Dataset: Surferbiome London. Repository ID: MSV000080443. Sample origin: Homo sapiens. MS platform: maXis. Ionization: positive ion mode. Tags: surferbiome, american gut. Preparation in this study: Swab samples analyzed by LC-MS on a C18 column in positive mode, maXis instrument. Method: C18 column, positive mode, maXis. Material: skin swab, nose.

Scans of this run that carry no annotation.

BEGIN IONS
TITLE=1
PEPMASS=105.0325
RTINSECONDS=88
104.046 25
105.031 100
105.071 15
105.293 12
END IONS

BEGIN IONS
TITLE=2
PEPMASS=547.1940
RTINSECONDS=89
149.058 8
188.070 6
223.020 6
227.222 6
233.079 14
247.082 6
262.108 7
327.147 6
337.106 100
338.110 14
339.113 9
366.132 8
383.094 6
407.059 6
END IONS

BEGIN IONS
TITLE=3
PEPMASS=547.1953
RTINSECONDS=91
233.078 13
245.052 5
247.025 6
262.018 6
296.098 6
335.112 5
337.105 100
337.155 8
338.108 15
339.107 11
373.150 6
403.138 5
462.339 5
526.979 6
END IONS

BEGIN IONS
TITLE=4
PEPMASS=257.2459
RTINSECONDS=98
89.060 76
105.031 86
121.098 52
133.085 100
147.115 48
163.075 49
165.082 53
167.105 49
192.078 49
199.063 58
221.050 57
229.035 50
229.089 50
257.249 85
END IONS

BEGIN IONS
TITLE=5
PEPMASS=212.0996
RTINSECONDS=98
99.011 8
105.033 36
114.962 7
119.056 10
119.086 7
129.064 8
149.059 100
150.065 18
150.084 7
158.085 7
167.070 8
177.095 7
193.092 9
194.089 7
END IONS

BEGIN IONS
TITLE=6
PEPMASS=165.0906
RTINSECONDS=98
106.037 100
111.080 52
119.001 43
120.077 51
122.063 45
122.952 48
124.081 47
136.029 69
137.061 53
148.978 45
156.065 50
160.000 48
163.080 48
165.089 95
END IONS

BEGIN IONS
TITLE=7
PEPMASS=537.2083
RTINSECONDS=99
140.067 4
149.058 5
169.049 4
203.123 4
215.000 4
219.033 5
221.088 4
223.094 4
225.109 13
337.104 100
338.107 10
343.025 5
365.138 10
366.147 8
END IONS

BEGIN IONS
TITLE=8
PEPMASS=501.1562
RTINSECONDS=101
137.062 58
149.055 100
173.003 60
181.082 48
189.133 46
191.074 45
221.073 49
299.144 86
317.079 51
332.131 49
337.102 45
338.101 52
488.159 56
501.154 99
END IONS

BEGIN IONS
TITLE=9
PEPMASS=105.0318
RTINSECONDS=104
79.020 43
105.033 100
END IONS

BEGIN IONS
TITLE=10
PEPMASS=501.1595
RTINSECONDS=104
123.043 14
149.055 15
149.072 14
150.059 13
190.145 22
255.123 14
285.119 14
291.057 15
291.091 14
337.103 23
339.107 15
486.137 14
499.125 18
501.159 100
END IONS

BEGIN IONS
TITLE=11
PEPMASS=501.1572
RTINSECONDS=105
111.078 21
149.058 22
190.154 25
215.059 20
217.037 21
259.126 21
266.986 20
269.102 21
283.042 20
293.153 21
297.132 22
303.123 19
446.008 26
501.155 100
END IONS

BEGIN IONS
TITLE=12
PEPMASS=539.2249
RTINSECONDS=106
185.080 4
223.095 5
225.049 4
225.111 18
231.064 4
236.988 4
239.101 4
305.079 4
336.890 5
337.104 100
338.103 15
339.107 4
365.138 16
366.204 5
END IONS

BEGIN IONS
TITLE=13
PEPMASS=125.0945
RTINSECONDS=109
81.031 74
94.944 8
103.051 76
107.086 75
125.093 100
END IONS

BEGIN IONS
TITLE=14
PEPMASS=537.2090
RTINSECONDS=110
149.060 4
223.097 6
225.110 8
226.117 6
283.146 4
292.041 3
336.212 4
337.104 100
338.108 15
339.109 5
339.163 4
360.090 4
365.137 11
367.202 5
END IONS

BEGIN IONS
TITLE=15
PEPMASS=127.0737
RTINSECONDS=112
78.999 43
81.065 27
85.069 39
99.079 43
99.102 7
107.949 35
109.064 100
127.075 63
END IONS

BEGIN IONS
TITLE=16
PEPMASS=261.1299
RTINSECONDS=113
108.110 15
109.063 14
118.088 15
144.105 17
162.011 14
185.083 14
207.139 24
209.111 15
223.138 13
225.115 23
227.092 18
242.171 21
245.113 13
261.132 100
END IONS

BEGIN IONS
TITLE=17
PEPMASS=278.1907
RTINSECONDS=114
91.051 67
105.032 71
127.079 85
165.092 72
171.055 69
175.072 71
178.078 84
183.102 79
186.024 68
191.084 100
207.139 66
223.052 76
241.125 72
257.102 74
END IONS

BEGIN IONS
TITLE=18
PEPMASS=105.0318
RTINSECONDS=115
81.035 35
105.032 100
END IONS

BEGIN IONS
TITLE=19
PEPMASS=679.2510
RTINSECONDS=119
163.072 5
216.039 4
243.102 6
269.057 4
337.105 45
338.107 15
360.042 4
365.137 100
366.140 35
366.185 4
367.141 4
381.116 4
389.105 4
437.215 5
END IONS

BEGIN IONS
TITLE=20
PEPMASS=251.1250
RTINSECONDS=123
109.064 10
113.060 9
139.077 9
143.071 11
173.064 9
178.011 11
181.120 10
187.083 9
211.092 10
215.140 11
223.061 11
232.056 10
247.028 9
251.125 100
END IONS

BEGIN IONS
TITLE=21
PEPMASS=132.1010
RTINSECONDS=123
86.095 65
87.098 15
113.961 12
115.077 13
132.101 100
END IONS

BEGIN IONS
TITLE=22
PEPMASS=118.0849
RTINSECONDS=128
99.076 14
113.960 20
118.086 100
END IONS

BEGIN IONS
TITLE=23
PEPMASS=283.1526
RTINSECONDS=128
93.087 22
127.106 24
167.136 22
168.143 26
207.028 22
217.046 40
218.151 23
223.135 24
227.111 22
253.085 22
265.112 30
265.135 32
267.126 28
283.154 100
END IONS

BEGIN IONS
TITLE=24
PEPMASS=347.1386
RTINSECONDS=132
153.054 11
154.060 5
170.058 4
185.081 100
186.084 8
211.075 20
212.080 5
229.103 4
251.105 4
253.088 6
257.097 5
275.105 4
293.117 5
311.128 4
END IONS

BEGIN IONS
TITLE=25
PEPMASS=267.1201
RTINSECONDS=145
125.057 20
135.074 16
146.069 23
167.104 17
203.143 25
209.118 20
210.120 22
231.140 20
248.124 16
249.113 28
249.152 21
249.179 21
251.124 15
267.121 100
END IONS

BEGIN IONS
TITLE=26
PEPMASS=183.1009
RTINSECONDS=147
85.076 20
97.066 37
107.082 21
111.078 20
119.084 36
125.059 28
139.071 33
149.098 22
155.113 28
165.093 36
167.072 22
167.101 27
170.061 23
183.099 100
END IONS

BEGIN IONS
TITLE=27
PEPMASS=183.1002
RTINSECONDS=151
85.073 20
97.025 20
97.067 20
97.100 20
99.045 52
107.048 34
109.067 25
114.966 19
120.970 20
125.097 34
161.073 23
165.092 38
167.104 36
183.100 100
END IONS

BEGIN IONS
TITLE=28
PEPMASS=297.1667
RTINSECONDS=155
105.067 17
128.047 12
133.050 11
133.083 10
149.059 16
157.072 10
187.071 17
217.101 13
245.116 26
261.114 14
281.143 10
290.122 10
295.153 12
297.168 100
END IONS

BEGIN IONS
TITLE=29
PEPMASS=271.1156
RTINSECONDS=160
83.046 7
105.030 11
112.079 7
135.078 16
155.068 10
169.094 11
193.120 12
195.101 7
217.119 15
219.101 10
235.129 8
253.145 11
255.124 10
271.116 100
END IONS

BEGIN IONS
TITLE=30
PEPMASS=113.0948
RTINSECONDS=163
93.429 13
94.365 29
95.084 100
107.411 15
109.314 18
109.655 39
113.096 84
END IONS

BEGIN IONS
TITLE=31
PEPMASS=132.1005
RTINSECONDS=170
85.918 11
86.095 73
87.046 9
97.078 16
113.962 7
132.102 100
END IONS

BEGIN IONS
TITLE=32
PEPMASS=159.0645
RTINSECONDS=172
95.083 23
95.114 9
99.046 14
99.078 19
100.083 11
113.093 21
115.083 10
123.080 14
125.091 11
140.009 9
141.089 20
141.966 11
144.980 10
159.064 100
END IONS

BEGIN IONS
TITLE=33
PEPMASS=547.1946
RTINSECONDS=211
233.078 22
245.083 5
267.157 6
283.147 6
303.214 5
305.137 11
319.146 5
321.167 7
323.180 6
335.182 8
337.104 100
337.183 5
338.106 19
379.167 5
END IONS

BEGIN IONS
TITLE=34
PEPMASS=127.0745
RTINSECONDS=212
81.067 11
83.048 33
84.053 12
84.959 11
87.113 2
97.065 8
99.077 3
109.022 13
109.066 17
109.096 8
127.076 100
END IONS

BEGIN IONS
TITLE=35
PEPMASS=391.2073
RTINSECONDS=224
137.066 10
203.092 11
213.111 15
227.123 9
233.081 11
245.139 20
258.137 33
333.167 10
357.193 10
359.202 17
373.188 15
377.326 13
389.253 15
391.209 100
END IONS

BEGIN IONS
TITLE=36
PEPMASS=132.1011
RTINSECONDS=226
86.095 100
87.100 14
108.032 18
111.019 17
113.064 18
113.964 15
132.101 71
END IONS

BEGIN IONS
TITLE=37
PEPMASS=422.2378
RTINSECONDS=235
180.988 51
189.110 27
211.094 23
213.109 85
217.106 34
227.128 48
231.122 30
245.137 35
248.169 25
249.113 24
387.203 100
403.264 25
405.222 25
420.248 28
END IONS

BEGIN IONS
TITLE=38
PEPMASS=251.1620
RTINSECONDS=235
104.119 6
135.087 6
148.115 7
149.094 6
150.062 6
159.081 6
162.074 8
165.089 6
193.071 7
197.153 7
215.134 6
235.139 9
235.167 7
251.160 100
END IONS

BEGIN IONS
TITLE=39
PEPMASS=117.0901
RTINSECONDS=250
117.067 71
117.098 100
END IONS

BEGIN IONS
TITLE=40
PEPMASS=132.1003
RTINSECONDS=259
86.094 86
87.048 5
87.100 23
113.962 18
132.101 100
END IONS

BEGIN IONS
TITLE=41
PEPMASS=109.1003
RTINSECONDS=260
87.001 15
90.942 10
97.029 12
99.011 10
106.031 3
109.100 100
END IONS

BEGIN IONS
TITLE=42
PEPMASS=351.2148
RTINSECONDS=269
97.062 6
107.084 11
125.057 6
157.097 5
165.087 6
177.129 6
179.164 6
245.101 6
264.201 5
306.675 6
334.265 6
336.210 6
349.199 24
351.215 100
END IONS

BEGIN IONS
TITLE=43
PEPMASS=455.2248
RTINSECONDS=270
125.093 9
157.084 9
183.103 15
189.114 8
219.139 9
245.136 8
261.109 24
262.111 9
267.119 9
269.138 9
441.248 8
453.233 8
453.284 13
455.225 100
END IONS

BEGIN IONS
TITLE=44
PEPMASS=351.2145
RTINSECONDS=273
125.094 9
136.123 10
187.091 15
187.133 11
193.126 9
293.178 9
296.222 15
309.165 11
331.186 11
333.166 14
349.165 11
349.201 22
349.235 13
351.213 100
END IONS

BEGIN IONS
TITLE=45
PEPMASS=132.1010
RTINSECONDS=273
86.095 87
113.962 20
132.101 100
END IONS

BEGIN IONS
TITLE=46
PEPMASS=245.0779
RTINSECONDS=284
109.098 15
110.101 12
119.082 12
123.043 17
124.083 16
185.087 12
192.012 12
193.126 16
200.201 13
209.116 17
209.152 18
227.166 16
231.046 13
245.077 100
END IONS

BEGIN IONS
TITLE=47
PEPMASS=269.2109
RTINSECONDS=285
93.064 27
95.082 48
97.067 26
99.084 26
123.122 27
154.119 26
155.128 29
164.123 30
224.173 26
233.191 42
248.117 37
251.200 75
263.077 29
269.213 100
END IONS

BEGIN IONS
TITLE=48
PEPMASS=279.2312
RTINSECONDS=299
81.069 24
95.083 34
117.068 49
127.114 42
151.143 18
182.103 19
189.111 19
191.085 28
192.088 30
233.224 37
263.148 21
263.196 29
277.180 26
279.233 100
END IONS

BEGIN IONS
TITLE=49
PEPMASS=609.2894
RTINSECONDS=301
197.078 10
213.109 12
227.126 18
237.149 10
337.102 18
339.214 14
365.134 21
417.248 12
421.187 15
423.196 12
445.239 10
607.311 21
607.344 19
609.291 100
END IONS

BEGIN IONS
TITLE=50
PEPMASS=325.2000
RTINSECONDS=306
79.054 55
101.059 61
131.086 100
151.076 77
153.121 64
155.113 58
195.098 81
203.117 62
252.153 62
289.179 62
291.198 66
307.189 74
308.188 58
325.203 59
END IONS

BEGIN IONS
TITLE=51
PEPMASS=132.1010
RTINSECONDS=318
86.095 66
87.098 6
111.936 8
132.100 100
END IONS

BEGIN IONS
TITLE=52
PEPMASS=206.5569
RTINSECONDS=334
93.036 19
94.076 31
97.026 21
105.030 100
106.035 23
149.070 22
150.098 19
160.989 33
165.113 24
179.000 23
188.137 21
195.051 25
196.119 54
204.059 33
END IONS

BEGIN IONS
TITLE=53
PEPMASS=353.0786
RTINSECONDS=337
107.986 25
119.084 22
125.095 24
153.131 24
177.132 23
219.098 28
227.144 27
233.075 36
289.222 25
317.217 28
331.197 29
351.209 100
351.248 52
353.080 69
END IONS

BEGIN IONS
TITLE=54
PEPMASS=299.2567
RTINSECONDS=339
95.085 25
139.109 38
155.102 22
155.143 37
161.131 34
163.148 26
167.106 23
207.169 23
234.084 24
245.226 51
263.235 47
279.231 22
281.248 21
299.259 100
END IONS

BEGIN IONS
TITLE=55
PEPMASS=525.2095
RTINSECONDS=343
109.101 5
157.083 7
261.111 11
279.200 5
287.085 5
305.097 9
306.105 6
309.222 5
403.175 7
409.124 10
410.123 5
507.369 6
509.298 5
525.211 100
END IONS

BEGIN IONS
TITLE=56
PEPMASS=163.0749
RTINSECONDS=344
105.032 68
106.923 7
119.049 16
147.084 13
151.192 15
153.190 6
154.861 12
158.178 5
163.077 100
END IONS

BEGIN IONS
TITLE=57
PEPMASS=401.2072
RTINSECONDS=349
89.057 21
121.099 22
132.102 31
194.078 20
241.181 23
259.155 20
277.220 21
299.178 24
345.144 44
399.073 27
399.209 28
399.246 20
399.321 31
401.206 100
END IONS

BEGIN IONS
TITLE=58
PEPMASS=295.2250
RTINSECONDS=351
95.046 55
97.102 60
109.059 56
109.098 100
123.078 98
133.117 67
152.107 58
180.139 76
193.129 59
194.161 58
276.202 66
277.182 55
279.234 80
293.209 75
END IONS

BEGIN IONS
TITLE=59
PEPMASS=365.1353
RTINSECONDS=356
96.078 9
99.046 9
99.082 10
134.087 9
136.120 9
147.125 8
157.120 8
178.125 9
193.119 12
195.126 9
209.110 9
213.165 9
251.220 9
365.138 100
END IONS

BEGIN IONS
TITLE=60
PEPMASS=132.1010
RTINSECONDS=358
86.069 15
86.095 62
112.016 12
115.002 13
132.102 100
END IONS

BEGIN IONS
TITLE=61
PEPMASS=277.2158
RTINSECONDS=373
83.049 30
89.083 31
131.082 31
137.129 30
151.112 33
153.094 31
176.160 41
185.115 31
203.084 31
204.780 30
218.110 30
233.128 32
261.216 37
277.218 100
END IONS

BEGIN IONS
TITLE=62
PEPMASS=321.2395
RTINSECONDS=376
85.100 12
97.098 13
99.076 13
167.039 14
189.161 13
193.204 12
194.161 13
213.107 13
247.128 13
251.166 15
281.250 26
304.236 14
318.234 18
321.242 100
END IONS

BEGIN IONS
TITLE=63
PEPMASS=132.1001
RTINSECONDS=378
86.095 60
105.067 10
132.100 100
END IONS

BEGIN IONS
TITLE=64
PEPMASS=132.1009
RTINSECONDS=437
86.094 100
86.901 4
100.116 7
109.024 13
113.958 9
132.101 100
END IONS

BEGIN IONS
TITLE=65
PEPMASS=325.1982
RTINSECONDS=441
81.069 9
95.083 10
107.085 9
117.086 10
119.086 10
135.083 11
177.129 10
177.166 13
191.173 9
228.128 11
277.218 15
307.303 9
309.278 10
325.199 100
END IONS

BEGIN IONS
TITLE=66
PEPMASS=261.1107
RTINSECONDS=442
117.090 8
146.961 9
149.080 8
149.131 12
156.075 11
185.128 10
188.050 9
193.992 10
209.151 10
227.162 7
243.230 24
245.136 10
245.223 10
261.110 100
END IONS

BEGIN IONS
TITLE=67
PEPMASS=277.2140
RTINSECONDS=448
93.080 45
109.105 72
149.131 61
156.085 56
164.929 45
190.075 38
191.088 45
192.084 53
203.080 54
204.098 58
217.796 38
233.138 100
234.138 65
258.257 38
END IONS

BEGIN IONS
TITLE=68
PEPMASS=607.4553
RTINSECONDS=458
117.090 85
175.133 67
215.128 62
233.174 41
244.165 43
389.251 57
411.359 46
427.355 41
429.374 95
430.370 75
447.291 100
564.384 49
598.943 49
605.419 54
END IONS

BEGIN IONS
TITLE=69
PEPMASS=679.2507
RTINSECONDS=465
221.138 4
279.206 5
295.233 4
337.104 87
338.106 5
365.138 100
366.139 27
367.147 4
392.197 4
643.447 4
647.442 4
676.458 4
677.414 5
677.465 14
END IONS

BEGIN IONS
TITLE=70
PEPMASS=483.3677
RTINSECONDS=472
125.094 13
133.084 8
141.093 7
189.128 10
227.130 9
229.143 7
283.177 9
315.287 9
337.101 11
464.370 8
465.379 23
466.381 12
481.350 100
483.368 92
END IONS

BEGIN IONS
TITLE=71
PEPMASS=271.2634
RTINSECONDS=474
89.060 13
95.083 14
101.058 12
111.116 12
125.093 12
140.115 12
149.132 14
157.126 12
171.097 13
178.813 12
231.128 13
233.206 14
251.236 19
271.264 100
END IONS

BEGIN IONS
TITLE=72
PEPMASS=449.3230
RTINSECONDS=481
87.044 19
165.140 19
177.164 18
195.126 24
209.101 18
279.196 18
291.291 21
301.320 20
316.234 20
337.107 18
403.317 18
413.343 26
447.301 25
449.323 100
END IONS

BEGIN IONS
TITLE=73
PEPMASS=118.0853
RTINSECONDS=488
80.317 33
89.064 20
118.085 100
END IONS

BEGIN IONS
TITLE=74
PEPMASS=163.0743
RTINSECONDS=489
84.071 29
91.049 36
105.031 93
107.063 23
117.959 36
139.020 41
163.075 100
END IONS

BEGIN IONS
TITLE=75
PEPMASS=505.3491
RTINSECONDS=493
95.087 4
121.101 5
123.137 4
137.103 4
177.132 4
192.114 4
267.162 5
283.261 8
463.348 6
464.353 5
469.387 5
503.335 7
503.473 4
505.350 100
END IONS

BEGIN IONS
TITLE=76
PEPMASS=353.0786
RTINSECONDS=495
91.060 75
113.098 100
129.104 63
135.113 87
143.102 81
147.084 65
151.096 73
214.043 69
241.146 65
290.328 93
307.270 77
313.212 69
335.232 80
353.075 80
END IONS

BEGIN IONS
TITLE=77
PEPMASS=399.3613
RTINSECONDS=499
97.116 27
127.074 49
127.091 34
135.120 25
139.992 23
151.152 23
159.117 39
177.126 49
189.125 52
233.230 45
257.191 24
365.307 28
397.334 27
399.361 100
END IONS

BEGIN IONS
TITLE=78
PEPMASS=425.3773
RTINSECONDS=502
95.084 33
109.100 55
121.097 47
123.116 31
161.132 32
180.988 35
205.196 63
213.165 28
267.268 37
269.229 30
271.243 36
311.278 35
407.365 42
425.379 100
END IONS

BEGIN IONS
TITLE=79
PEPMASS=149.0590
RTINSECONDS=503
84.955 9
105.027 31
107.937 2
116.972 8
122.070 12
125.959 10
149.060 100
END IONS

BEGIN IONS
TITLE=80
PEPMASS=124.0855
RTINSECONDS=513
97.098 6
124.086 100
END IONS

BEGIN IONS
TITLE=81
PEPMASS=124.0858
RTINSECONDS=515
81.067 4
83.060 4
97.074 4
124.086 100
END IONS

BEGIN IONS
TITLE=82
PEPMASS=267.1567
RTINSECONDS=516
109.075 11
125.093 18
158.971 6
173.081 12
190.132 22
203.137 20
206.082 20
207.098 15
209.121 13
212.843 16
233.135 16
234.799 9
249.144 16
267.157 100
END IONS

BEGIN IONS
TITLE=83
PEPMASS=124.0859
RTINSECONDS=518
98.877 4
102.912 4
103.927 4
107.065 5
111.071 3
118.140 4
124.086 100
END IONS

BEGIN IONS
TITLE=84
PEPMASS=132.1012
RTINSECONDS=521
86.096 43
86.914 2
112.018 11
132.101 100
END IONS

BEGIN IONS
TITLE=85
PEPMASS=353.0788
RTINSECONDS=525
99.114 29
103.075 19
128.110 19
193.157 18
217.078 22
224.080 21
261.233 20
283.149 18
329.210 21
350.275 19
351.120 18
351.214 100
351.283 17
353.082 52
END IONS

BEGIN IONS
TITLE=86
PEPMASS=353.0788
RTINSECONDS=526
95.046 33
102.063 25
147.997 23
155.036 34
173.159 29
183.118 26
210.155 33
226.949 36
251.125 27
316.199 28
351.132 29
351.177 28
351.214 100
353.079 43
END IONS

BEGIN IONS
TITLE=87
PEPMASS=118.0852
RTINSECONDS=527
82.783 14
94.555 14
118.084 100
END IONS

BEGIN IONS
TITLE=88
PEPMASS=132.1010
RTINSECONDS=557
83.046 6
86.095 42
87.096 2
132.101 100
END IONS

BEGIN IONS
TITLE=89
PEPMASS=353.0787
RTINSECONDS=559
81.067 18
137.837 15
151.096 15
159.119 15
173.149 15
181.975 15
212.038 20
216.922 19
230.135 15
295.087 17
334.304 18
337.223 16
351.217 100
353.079 21
END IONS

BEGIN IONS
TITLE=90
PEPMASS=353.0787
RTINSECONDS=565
90.976 13
170.211 17
189.111 16
205.122 15
216.916 20
243.185 16
292.119 18
297.118 15
334.308 20
339.199 16
341.150 15
351.176 48
351.214 100
353.083 56
END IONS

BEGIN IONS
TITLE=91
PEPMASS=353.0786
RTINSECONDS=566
90.977 20
95.081 15
121.960 14
145.121 13
167.049 21
173.154 16
198.117 17
213.105 15
216.929 13
230.141 28
295.213 14
322.254 19
351.212 100
353.082 29
END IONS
